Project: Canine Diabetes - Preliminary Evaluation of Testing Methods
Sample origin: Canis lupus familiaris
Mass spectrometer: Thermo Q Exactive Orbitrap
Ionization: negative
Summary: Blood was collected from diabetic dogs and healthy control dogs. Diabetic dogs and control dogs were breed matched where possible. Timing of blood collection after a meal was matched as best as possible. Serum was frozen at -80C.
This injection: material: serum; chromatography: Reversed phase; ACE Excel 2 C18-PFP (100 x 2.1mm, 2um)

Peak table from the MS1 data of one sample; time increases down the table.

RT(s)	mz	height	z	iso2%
879	568.005	5.4e4	-	-
880	213.015	1.1e5	-	-
880	716.292	1.0e5	-	-
880	178.842	4.1e4	-	-
881	708.281	1.0e5	1	-
881	668.288	8.1e4	-	-
881	718.291	5.1e4	1	-
881	138.860	4.7e4	-	-
882	466.330	7.9e4	-	-
883	740.218	4.5e4	1	-
883	299.259	8.8e4	1	-
884	594.378	3.5e5	1	7
884	464.315	1.8e5	1	-
885	117.060	5.6e4	-	-
887	174.956	8.1e4	-	-
887	694.454	5.6e4	-	-
887	121.905	4.8e4	-	-
888	165.041	1.5e5	-	-
888	240.060	8.6e4	-	-
888	223.028	6.5e4	-	-
889	241.056	5.8e4	-	-
889	507.122	4.1e4	-	-
890	339.200	1.6e5	1	-
890	345.186	6.7e4	-	-
890	538.127	5.8e4	-	-
890	102.949	3.7e4	-	-
891	857.608	7.7e4	-	-
891	307.195	5.2e4	1	-
891	748.570	4.5e4	-	-
892	829.574	1.2e5	-	-
892	894.548	1.1e5	-	-
892	898.579	4.6e4	-	-
893	636.390	4.3e5	1	8
893	92.083	6.4e4	-	-
893	754.324	4.0e4	-	-
893	299.259	3.7e4	-	-
894	99.925	2.9e5	-	-
894	391.285	3.7e4	-	-
896	831.595	4.3e5	-	-
896	464.314	6.5e4	-	-
896	510.127	3.7e4	-	-
896	112.999	9.7e4	-	-
896	773.582	4.8e4	-	-
897	297.243	6.5e4	-	-
897	249.149	5.8e4	-	-
897	290.854	3.8e4	-	-
898	554.382	1.4e5	1	-
898	804.573	8.8e4	-	-
898	926.516	4.0e4	-	-
899	155.866	9.1e4	-	-
899	817.536	4.8e4	-	-
900	153.868	1.3e5	-	-
900	722.425	4.9e4	-	-
901	803.564	1.0e5	-	-
901	816.529	8.3e4	-	-
901	874.562	7.6e4	-	-
901	197.808	6.6e4	-	-
901	195.811	5.2e4	-	-
902	109.041	3.2e5	-	-
902	108.020	7.4e4	-	-
902	90.009	4.7e4	-	-
902	150.067	4.4e4	-	-
902	147.067	4.4e4	-	-
902	186.078	4.1e4	-	-
902	119.025	3.8e4	-	-
902	155.036	3.7e4	-	-
903	339.290	5.3e4	-	-
904	92.084	6.7e4	-	-
905	854.588	2.7e5	-	-
905	297.243	6.8e4	-	-
905	828.569	4.0e5	-	-
905	271.228	1.7e5	1	-
905	856.606	1.7e5	-	-
905	899.495	1.5e5	-	-
905	875.565	4.0e4	-	-
905	920.563	3.8e4	-	-
907	853.580	3.4e5	-	-
907	99.925	2.8e5	-	-
907	833.607	7.1e4	-	-
907	742.539	6.3e4	-	-
907	880.607	3.8e4	-	-
908	694.430	1.2e5	1	13
908	900.498	6.8e4	-	-
908	269.212	5.9e4	-	-
909	786.000	2.6e5	1	47
909	542.070	2.0e5	-	-
909	758.005	1.9e5	1	48
909	754.062	1.5e5	1	41
909	676.046	1.5e5	-	-
909	588.077	1.4e5	-	-
909	640.069	1.3e5	-	-
909	678.043	9.9e4	-	-
909	775.972	7.7e4	1	74
909	703.065	6.5e4	-	-
909	642.068	4.8e4	-	-
910	116.963	1.3e5	-	-
911	90.009	6.3e4	-	-
911	925.509	4.9e4	-	-
911	818.532	4.1e4	-	-
912	898.492	2.3e5	-	-
912	832.602	1.9e5	-	-
912	117.061	6.1e4	-	-
912	553.132	3.7e4	-	-
912	158.941	3.7e4	-	-
913	362.875	4.1e4	-	-
914	99.925	2.6e5	-	-
914	167.837	7.7e4	-	-
914	654.308	4.5e4	1	-
914	582.377	3.2e5	1	8
914	90.009	5.8e4	-	-
915	924.507	8.1e4	-	-
915	882.622	4.0e4	-	-
916	91.030	7.0e4	-	-
916	146.966	4.9e4	-	-
916	138.067	4.1e4	-	-
917	171.067	6.2e4	-	-
917	172.063	5.2e4	-	-
917	134.072	4.6e4	-	-
917	175.062	4.6e4	-	-
917	205.937	4.5e4	-	-
917	147.067	4.4e4	-	-
918	297.243	4.3e4	-	-
919	301.217	3.2e5	1	-
919	855.593	1.2e5	-	-
920	895.552	6.4e4	-	-
921	667.402	8.7e4	-	-
921	119.947	3.9e4	-	-
922	99.925	2.8e5	-	-
922	117.060	7.0e4	-	-
923	92.025	2.9e5	-	-
923	802.560	2.0e5	-	-
923	90.009	6.6e4	-	-
923	116.795	5.3e4	-	-
923	684.410	3.9e4	-	-
923	666.398	2.4e5	-	-
923	902.521	9.9e4	1	-
923	123.056	5.4e4	-	-
923	92.083	5.4e4	-	-
924	212.911	8.1e4	-	-
924	509.124	6.8e4	-	-
924	692.451	5.8e4	1	-
925	159.067	5.1e4	-	-
926	135.895	3.3e5	-	-
926	676.420	1.0e5	1	-
926	220.147	5.6e4	-	-
926	171.831	5.1e4	-	-
927	169.834	9.8e4	-	-
927	366.243	7.1e4	-	-
927	277.217	4.5e5	1	-
927	99.925	2.7e5	-	-
927	377.142	2.1e5	1	-
927	425.148	1.7e5	-	-
927	427.143	6.5e4	1	-
927	345.205	4.2e4	-	-
927	497.077	3.9e4	-	-
927	406.145	3.9e4	-	-
929	92.085	6.3e4	-	-
929	768.011	6.2e4	1	-
929	761.052	3.8e4	-	-
929	902.298	3.7e4	-	-
930	738.067	2.8e5	1	40
930	687.070	2.3e5	1	43
930	759.979	1.8e5	1	69
930	664.046	7.4e4	-	-
930	726.042	3.7e4	-	-
931	508.971	1.4e5	-	-
931	510.968	9.2e4	-	-
932	116.798	4.3e4	-	-
934	117.060	6.6e4	-	-
934	336.110	5.1e4	-	-
934	116.794	4.5e4	-	-
936	90.009	7.5e4	-	-
936	104.025	6.5e4	-	-
938	734.425	8.8e4	1	-
940	313.078	2.6e5	1	18
940	240.060	1.0e5	-	-
940	581.140	9.1e4	1	29
940	223.028	6.5e4	-	-
940	241.056	6.2e4	-	-
940	176.859	5.3e4	-	-
940	692.414	8.1e4	1	-
941	433.332	3.9e4	-	-
942	491.323	5.6e4	-	-
944	99.925	3.2e5	-	-
944	214.859	1.3e5	-	-
944	90.009	4.3e4	-	-
944	395.220	3.9e4	-	-
945	98.939	2.0e5	-	-
946	254.852	5.1e4	-	-
947	196.922	5.6e4	-	-
947	219.853	5.3e4	-	-
947	200.859	4.1e4	-	-
948	117.060	6.9e4	-	-
948	375.132	5.8e4	-	-
948	194.924	2.9e5	-	-
948	694.430	4.7e4	1	-
948	591.462	3.6e4	-	-
949	116.895	1.6e5	-	-
949	92.084	7.2e4	-	-
949	318.779	5.8e4	-	-
950	286.841	7.5e4	-	-
951	155.866	1.3e5	-	-
951	92.928	3.8e4	-	-
952	218.853	3.9e5	-	-
952	153.868	2.0e5	-	-
952	260.916	1.4e5	-	-
952	205.966	1.3e5	-	-
952	182.921	5.5e4	-	-
953	117.061	9.0e4	-	-
953	90.009	6.7e4	-	-
953	262.911	6.4e4	-	-
953	198.897	5.9e4	-	-
953	104.025	5.4e4	-	-
953	316.779	3.8e4	-	-
953	137.892	2.9e5	-	-
953	138.890	1.3e5	-	-
953	212.911	1.1e5	1	-
953	706.429	4.4e4	-	-
955	99.925	3.2e5	-	-
955	596.393	7.9e4	1	-
955	253.217	5.7e4	-	-
955	467.373	5.7e4	1	-
956	98.939	2.2e5	-	-
956	353.142	1.2e5	-	-
956	401.147	1.1e5	-	-
956	113.926	6.3e4	-	-
956	354.145	4.9e4	-	-
957	465.358	4.2e4	-	-
957	163.931	4.1e4	-	-
957	529.280	3.7e4	1	-
957	180.840	3.7e4	-	-
958	132.900	3.7e5	-	-
958	123.902	1.7e5	-	-
958	257.846	1.1e5	-	-
958	125.900	9.1e4	-	-
958	439.207	7.1e4	-	-
958	519.150	4.9e4	-	-
958	422.132	4.6e4	-	-
958	399.220	3.8e4	-	-
959	118.924	3.6e5	-	-
959	451.164	2.2e5	1	38
959	349.238	1.8e5	1	-
959	186.078	6.0e4	-	-
959	172.063	4.5e4	-	-
959	184.063	4.0e4	-	-
960	256.846	4.5e5	-	-
960	445.332	1.2e5	1	-
960	92.083	8.6e4	-	-
961	148.939	8.7e4	-	-
961	252.903	8.6e4	-	-
961	332.846	3.7e4	-	-
962	220.849	1.3e5	1	15
964	217.854	2.6e5	-	-
964	182.900	7.3e4	-	-
964	264.859	3.8e4	-	-
964	174.863	1.2e5	-	-
964	328.904	6.3e4	-	-
965	573.452	5.6e4	1	-
967	329.248	3.7e5	1	-
967	92.084	7.5e4	-	-
967	429.174	4.0e4	-	-
968	104.929	9.3e4	-	-
968	591.463	5.3e4	1	-
969	132.057	1.6e5	-	-
969	124.052	1.2e5	-	-
969	107.025	9.0e4	-	-
969	194.974	4.3e4	-	-
970	92.025	3.0e5	-	-
970	445.332	7.1e4	-	-
971	90.009	9.5e4	-	-
972	99.925	4.0e5	-	-
972	116.795	6.6e4	-	-
972	427.163	3.4e5	1	38
972	473.282	2.7e5	1	-
972	161.935	2.1e5	-	-
972	171.831	9.9e4	-	-
972	185.916	9.7e4	-	-
972	238.913	6.0e4	-	-
972	509.124	5.8e4	-	-
972	138.971	5.5e4	-	-
972	137.986	5.5e4	-	-
972	137.967	5.1e4	-	-
972	269.131	4.0e4	-	-
972	409.163	3.9e4	-	-
973	162.931	4.3e5	-	-
973	325.238	3.8e5	1	-
973	102.932	3.5e5	-	-
973	98.939	3.4e5	-	-
973	398.132	3.3e5	1	35
973	131.036	3.3e5	-	-
973	347.220	3.0e5	1	-
973	377.163	2.5e5	1	-
973	163.062	2.3e5	-	-
973	661.398	2.3e5	1	43
973	122.036	2.3e5	-	-
973	110.036	2.0e5	-	-
973	157.052	1.9e5	-	-
973	136.051	1.7e5	-	-
973	642.396	1.5e5	1	-
973	108.020	1.5e5	-	-
973	199.851	1.4e5	-	-
973	148.052	1.3e5	-	-
973	121.052	1.2e5	-	-
973	134.036	1.2e5	-	-
973	149.047	1.0e5	-	-
973	171.067	1.0e5	-	-
973	248.960	1.0e5	-	-
973	186.078	9.8e4	-	-
973	415.208	9.7e4	1	-
973	693.412	8.9e4	-	-
973	895.634	8.9e4	1	-
973	147.067	8.8e4	-	-
973	159.068	8.7e4	-	-
973	172.063	7.8e4	-	-
973	559.472	7.5e4	-	-
973	82.954	7.3e4	-	-
973	202.073	6.7e4	-	-
973	184.063	6.4e4	-	-
973	138.067	6.1e4	-	-
973	134.072	5.8e4	-	-
973	198.078	5.7e4	-	-
973	150.067	5.7e4	-	-
973	155.036	5.7e4	-	-
973	177.078	5.5e4	-	-
973	417.135	5.4e4	-	-
973	425.163	5.3e4	-	-
973	161.914	5.2e4	-	-
973	191.057	4.9e4	-	-
973	187.062	4.8e4	-	-
973	189.078	4.7e4	-	-
973	188.058	4.6e4	-	-
973	121.041	4.5e4	-	-
973	408.161	4.4e4	-	-
973	125.036	4.4e4	-	-
973	271.228	4.4e4	-	-
973	190.073	4.3e4	-	-
973	173.047	4.3e4	-	-
973	225.089	4.1e4	-	-
973	295.228	3.9e4	-	-
973	173.083	3.8e4	-	-
973	210.078	3.8e4	-	-
973	164.046	3.7e4	-	-
973	213.089	3.7e4	-	-
974	194.906	3.6e5	-	-
974	159.939	2.7e5	-	-
974	180.973	1.9e5	-	-
974	169.834	1.9e5	-	-
974	140.986	1.6e5	-	-
974	133.052	1.4e5	-	-
974	196.902	1.0e5	-	-
974	533.181	9.9e4	1	46
974	175.062	7.5e4	-	-
974	158.941	7.3e4	-	-
974	119.947	7.2e4	-	-
974	195.906	6.9e4	-	-
974	499.094	6.4e4	-	-
974	163.931	5.9e4	-	-
974	104.025	5.7e4	-	-
974	128.928	4.4e4	-	-
974	424.161	3.7e4	-	-
975	167.837	1.6e5	-	-
975	383.189	1.3e5	1	-
975	146.966	1.1e5	-	-
975	495.151	5.4e4	-	-
975	90.009	5.2e4	-	-
975	83.930	3.9e4	-	-
975	180.840	3.8e4	-	-
976	201.906	5.0e4	-	-
977	445.332	1.5e5	1	-
977	705.330	7.2e4	-	-
978	673.393	4.0e4	-	-
980	431.194	1.1e5	1	32
980	283.264	7.2e4	-	-
980	90.009	6.7e4	-	-
981	607.412	6.7e4	1	-
982	116.963	1.3e5	-	-
982	297.243	4.2e4	-	-
982	318.779	4.1e4	-	-
983	299.259	5.2e4	1	-
983	391.226	4.0e4	-	-
985	83.025	4.8e5	-	-
985	176.859	4.3e4	-	-
987	924.507	6.0e4	-	-
988	329.249	1.5e5	1	-
988	856.604	1.4e5	-	-
988	722.461	1.1e5	-	-
988	750.542	4.5e4	1	-
989	117.060	8.2e4	-	-
989	223.798	4.0e4	-	-
990	203.939	8.9e4	-	-
990	90.009	7.4e4	-	-
990	116.795	6.9e4	-	-
990	104.025	6.6e4	-	-
990	205.937	6.2e4	-	-
990	150.067	5.0e4	-	-
990	147.067	4.6e4	-	-
990	123.056	4.6e4	-	-
990	723.464	4.1e4	-	-
991	776.543	5.8e4	-	-
992	116.896	1.4e5	-	-
